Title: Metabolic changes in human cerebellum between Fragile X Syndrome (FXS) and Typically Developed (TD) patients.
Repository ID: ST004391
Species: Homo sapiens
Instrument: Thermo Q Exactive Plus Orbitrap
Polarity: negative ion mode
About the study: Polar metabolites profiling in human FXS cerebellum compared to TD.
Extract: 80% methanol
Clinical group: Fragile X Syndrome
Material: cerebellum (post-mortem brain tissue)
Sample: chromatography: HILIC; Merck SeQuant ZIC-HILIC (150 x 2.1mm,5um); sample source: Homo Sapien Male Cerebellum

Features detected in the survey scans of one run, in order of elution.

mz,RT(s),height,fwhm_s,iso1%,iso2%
371.001,523,1.0e5,10,-,-
353.037,523,4.4e4,10,11,-
74.023,524,1.5e5,23,-,-
219.976,524,1.4e5,15,-,-
143.070,524,1.4e5,63,-,-
331.055,524,6.7e4,9,-,-
383.084,524,5.6e4,8,10,-
181.976,524,4.8e4,10,-,-
372.996,524,4.5e4,9,21,-
147.042,524,4.3e4,13,-,-
105.045,524,2.8e4,10,-,-
203.960,524,2.4e4,13,-,-
150.066,524,2.3e4,6,-,-
448.944,524,2.3e4,10,-,-
540.037,524,2.2e4,9,39,-
220.101,524,2.1e4,6,-,-
371.999,524,1.9e4,10,-,-
151.076,524,1.8e4,10,-,-
305.019,524,1.7e4,9,-,-
241.948,524,1.6e4,4,-,-
129.055,526,1.6e5,41,8,-
313.974,526,1.6e5,10,-,-
78.958,526,6.4e4,19,-,-
110.984,526,5.4e4,12,-,-
149.060,526,4.6e4,136,-,-
411.079,526,4.0e4,9,11,-
182.988,526,3.8e4,12,-,-
546.050,526,3.1e4,9,38,33
350.017,526,3.0e4,12,-,-
183.138,526,2.6e4,42,-,-
93.016,526,2.1e4,12,-,-
82.960,526,1.9e4,6,-,-
365.058,526,6.5e4,10,12,-
174.114,527,8.6e4,12,-,-
174.052,527,7.7e4,7,-,-
174.016,527,6.7e4,6,-,-
110.999,527,2.8e4,48,-,-
227.129,527,2.0e4,4,-,-
273.978,527,1.9e4,15,-,-
207.139,527,1.7e4,6,-,-
377.014,529,6.2e4,10,-,-
359.050,529,5.4e4,10,19,-
146.052,529,4.9e4,13,-,-
398.996,529,4.2e4,10,-,-
97.028,529,3.4e4,12,-,-
568.032,529,2.9e4,7,17,-
524.067,529,2.7e4,9,40,-
379.009,529,2.6e4,12,-,-
378.011,529,2.3e4,10,-,-
267.073,529,2.2e4,13,-,-
133.065,529,2.1e4,37,-,-
400.991,529,2.0e4,10,-,-
574.044,529,1.7e4,9,36,67
256.963,530,7.3e4,13,-,-
387.045,530,4.6e4,9,23,-
241.181,530,3.4e4,22,-,-
96.976,530,3.0e4,10,-,-
147.028,530,3.0e4,12,-,-
344.080,530,3.0e4,10,-,-
381.032,530,2.8e4,10,-,-
183.102,530,2.4e4,49,-,-
409.027,530,2.2e4,9,-,-
405.009,530,1.7e4,10,-,-
399.994,530,1.7e4,10,-,-
568.102,531,1.6e4,10,-,-
131.082,532,8.8e4,15,-,-
349.089,532,3.4e4,7,-,-
283.228,532,2.4e4,28,-,-
125.060,532,2.0e4,26,-,-
228.968,532,1.9e4,10,-,-
229.960,532,1.7e4,9,-,-
291.951,532,4.2e4,12,-,-
329.933,532,1.7e4,16,-,-
244.059,533,1.2e5,15,10,-
182.058,533,1.1e5,16,-,-
211.996,533,7.5e4,13,-,-
335.003,533,7.3e4,9,-,-
313.959,533,6.8e4,13,20,-
259.018,533,5.8e4,21,-,-
301.066,533,4.5e4,8,-,-
101.034,533,3.7e4,9,-,-
356.985,533,3.4e4,8,-,-
336.999,533,3.3e4,7,-,-
393.053,533,3.2e4,12,-,-
199.097,533,2.8e4,118,-,-
211.965,533,2.3e4,13,-,-
486.217,533,2.0e4,15,-,-
500.233,533,2.0e4,15,-,-
167.070,533,2.0e4,12,-,-
137.023,533,1.8e4,13,-,-
510.052,533,1.7e4,9,-,-
101.060,535,1.5e5,113,-,-
123.044,535,1.2e5,139,-,-
329.060,535,9.5e4,7,-,-
160.060,535,5.6e4,12,-,-
236.015,535,3.4e4,14,-,-
385.129,535,3.3e4,11,30,-
183.138,535,2.3e4,7,-,-
251.989,535,2.1e4,10,-,-
139.075,535,2.0e4,7,-,-
